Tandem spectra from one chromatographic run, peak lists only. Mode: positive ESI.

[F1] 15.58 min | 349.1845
| mass/charge | I(rel) |
| :-: | :-: |
| 88.1134 | 5 |
| 102.1286 | 5 |
| 226.8713 | 3 |
| 244.8838 | 3 |
| 254.9058 | 7 |
| 262.1524 | 4 |
| 266.1469 | 3 |
| 277.8947 | 4 |
| 286.8949 | 14 |
| 296.9142 | 26 |
| 313.9372 | 2 |
| 314.9243 | 19 |
| 331.9525 | 22 |
| 349.1840 | 100 |

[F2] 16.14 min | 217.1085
| mass/charge | I(rel) |
| :-: | :-: |
| 54.9878 | 4 |
| 97.9917 | 3 |
| 98.9760 | 62 |
| 115.9647 | 3 |
| 116.1426 | 5 |
| 135.0034 | 4 |
| 155.0697 | 3 |
| 157.0168 | 20 |
| 157.1322 | 5 |
| 158.0127 | 45 |
| 158.9980 | 4 |
| 173.0805 | 4 |
| 175.9835 | 6 |
| 217.1047 | 100 |

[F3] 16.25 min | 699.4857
| mass/charge | I(rel) |
| :-: | :-: |
| 579.5338 | 19 |
| 601.5154 | 26 |
| 639.1599 | 5 |
| 699.4926 | 100 |

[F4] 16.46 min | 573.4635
| mass/charge | I(rel) |
| :-: | :-: |
| 59.0629 | 17 |
| 88.1121 | 1 |
| 182.1599 | 1 |
| 183.1895 | 1 |
| 384.3233 | 1 |
| 415.2802 | 2 |
| 453.1884 | 2 |
| 513.1831 | 3 |
| 513.2537 | 4 |
| 522.2878 | 1 |
| 573.4654 | 100 |

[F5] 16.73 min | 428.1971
| mass/charge | I(rel) |
| :-: | :-: |
| 88.1131 | 97 |
| 100.1131 | 15 |
| 102.1278 | 100 |
| 338.8568 | 5 |
| 356.8748 | 7 |
| 367.9446 | 9 |
| 428.1985 | 95 |

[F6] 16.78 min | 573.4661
| mass/charge | I(rel) |
| :-: | :-: |
| 59.0627 | 23 |
| 88.1123 | 1 |
| 413.2591 | 1 |
| 453.1924 | 3 |
| 455.2258 | 2 |
| 513.1849 | 1 |
| 513.2446 | 1 |
| 538.3442 | 1 |
| 556.4289 | 2 |
| 573.4642 | 100 |

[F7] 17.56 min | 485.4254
| mass/charge | I(rel) |
| :-: | :-: |
| 59.0624 | 33 |
| 88.1133 | 21 |
| 102.1256 | 6 |
| 309.0995 | 6 |
| 380.9947 | 19 |
| 398.2486 | 7 |
| 398.3162 | 9 |
| 402.2014 | 7 |
| 402.2299 | 6 |
| 425.2187 | 7 |
| 427.2147 | 12 |
| 427.2895 | 10 |
| 467.3098 | 5 |
| 485.4281 | 100 |

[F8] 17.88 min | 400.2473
| mass/charge | I(rel) |
| :-: | :-: |
| 74.0976 | 5 |
| 88.0768 | 32 |
| 88.1129 | 100 |
| 100.1139 | 5 |
| 271.1518 | 7 |
| 400.2510 | 57 |

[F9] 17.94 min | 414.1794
| mass/charge | I(rel) |
| :-: | :-: |
| 88.0772 | 25 |
| 88.1131 | 100 |
| 100.1127 | 12 |
| 102.1289 | 21 |
| 414.1821 | 36 |

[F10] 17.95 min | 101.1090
| mass/charge | I(rel) |
| :-: | :-: |
| 54.0459 | 1 |
| 55.0571 | 14 |
| 56.0605 | 25 |
| 59.0630 | 24 |
| 60.0469 | 1 |
| 83.0872 | 1 |
| 84.0905 | 28 |
| 101.1104 | 100 |

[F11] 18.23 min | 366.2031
| mass/charge | I(rel) |
| :-: | :-: |
| 88.1131 | 28 |
| 181.0589 | 7 |
| 201.0441 | 12 |
| 223.1071 | 11 |
| 279.0937 | 100 |
| 282.1885 | 4 |
| 283.1768 | 5 |
| 366.2067 | 43 |

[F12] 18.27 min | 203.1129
| mass/charge | I(rel) |
| :-: | :-: |
| 82.9991 | 100 |
| 101.0095 | 79 |
| 111.0042 | 5 |
| 143.0184 | 23 |
| 143.0556 | 90 |
| 161.0960 | 6 |
| 173.1084 | 5 |
| 186.1128 | 6 |
| 203.1124 | 32 |

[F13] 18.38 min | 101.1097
| mass/charge | I(rel) |
| :-: | :-: |
| 55.0570 | 11 |
| 56.0607 | 23 |
| 59.0630 | 25 |
| 83.0896 | 1 |
| 84.0905 | 26 |
| 101.1105 | 100 |

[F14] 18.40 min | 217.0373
| mass/charge | I(rel) |
| :-: | :-: |
| 54.9889 | 6 |
| 88.1132 | 5 |
| 98.9761 | 100 |
| 118.0866 | 12 |
| 157.0178 | 60 |
| 158.0098 | 19 |

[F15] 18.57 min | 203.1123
| mass/charge | I(rel) |
| :-: | :-: |
| 82.9987 | 100 |
| 101.0097 | 83 |
| 143.0175 | 21 |
| 143.0546 | 91 |
| 173.1042 | 5 |
| 203.1119 | 35 |

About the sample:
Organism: Homo sapiens
Sample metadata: clinical group: scleroderma, high risk, borderline pulmonary pressures; method: reversed-phase LC-MS, positive mode, QTOF; treatment: peak exercise; material: plasma
Dataset: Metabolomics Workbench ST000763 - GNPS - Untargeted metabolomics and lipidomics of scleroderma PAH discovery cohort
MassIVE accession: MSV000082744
